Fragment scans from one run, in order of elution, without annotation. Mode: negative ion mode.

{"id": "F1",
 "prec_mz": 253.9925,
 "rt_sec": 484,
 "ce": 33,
 "x": [253.993, 207.022, 203.085, 202.079, 142.963, 78.959],
 "h": [34, 12, 45, 77, 68, 100]}

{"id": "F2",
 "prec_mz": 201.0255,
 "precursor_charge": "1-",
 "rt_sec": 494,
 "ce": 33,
 "x": [201.025, 157.036, 78.959, 59.014],
 "h": [59, 4, 5, 100]}

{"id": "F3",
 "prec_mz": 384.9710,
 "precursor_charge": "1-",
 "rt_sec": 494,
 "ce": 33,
 "x": [273.209, 203.087, 202.079, 201.072, 168.990, 134.107, 97.037],
 "h": [8, 51, 100, 12, 85, 7, 8]}

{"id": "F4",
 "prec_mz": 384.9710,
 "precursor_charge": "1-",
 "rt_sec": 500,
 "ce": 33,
 "x": [337.098, 203.087, 202.079, 168.989],
 "h": [7, 39, 100, 65]}

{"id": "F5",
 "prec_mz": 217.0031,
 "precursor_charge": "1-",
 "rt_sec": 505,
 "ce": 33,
 "x": [217.003, 174.992, 59.014],
 "h": [97, 32, 100]}

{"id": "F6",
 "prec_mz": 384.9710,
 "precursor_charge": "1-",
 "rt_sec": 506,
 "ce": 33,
 "x": [313.155, 203.087, 202.079, 168.989],
 "h": [13, 17, 39, 100]}

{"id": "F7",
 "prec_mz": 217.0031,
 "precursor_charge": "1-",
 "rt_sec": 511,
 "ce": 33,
 "x": [217.003, 174.993, 59.014],
 "h": [97, 30, 100]}

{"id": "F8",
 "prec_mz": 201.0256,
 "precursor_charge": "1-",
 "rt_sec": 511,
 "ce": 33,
 "x": [201.026, 159.015, 157.036, 59.014],
 "h": [56, 6, 7, 100]}

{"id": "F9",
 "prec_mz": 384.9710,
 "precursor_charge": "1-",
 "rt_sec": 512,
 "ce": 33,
 "x": [202.078, 197.837, 168.989, 150.180],
 "h": [16, 11, 100, 15]}

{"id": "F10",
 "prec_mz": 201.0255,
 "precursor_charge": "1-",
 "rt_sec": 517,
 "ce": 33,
 "x": [201.025, 157.036, 59.014],
 "h": [53, 5, 100]}

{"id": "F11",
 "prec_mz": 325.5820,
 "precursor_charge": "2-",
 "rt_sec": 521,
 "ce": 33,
 "x": [621.165, 325.581, 280.270, 272.088, 243.997, 203.086, 202.079, 201.071, 183.013, 158.855, 143.046, 128.035, 100.004, 99.056, 96.039, 78.959, 67.296, 50.026],
 "h": [7, 20, 7, 12, 20, 53, 100, 12, 7, 7, 7, 11, 6, 7, 6, 20, 6, 6]}

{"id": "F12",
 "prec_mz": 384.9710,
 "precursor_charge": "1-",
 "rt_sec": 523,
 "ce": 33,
 "x": [203.086, 202.079, 201.072, 168.989],
 "h": [50, 100, 11, 23]}

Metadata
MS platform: Thermo Orbitrap Exploris 120
Run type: pooled QC
This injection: material: Colon; chromatography: HILIC; ACQUITY UPLC BEH Amide (150 x 2.1 mm, 1.7 μm)
Project: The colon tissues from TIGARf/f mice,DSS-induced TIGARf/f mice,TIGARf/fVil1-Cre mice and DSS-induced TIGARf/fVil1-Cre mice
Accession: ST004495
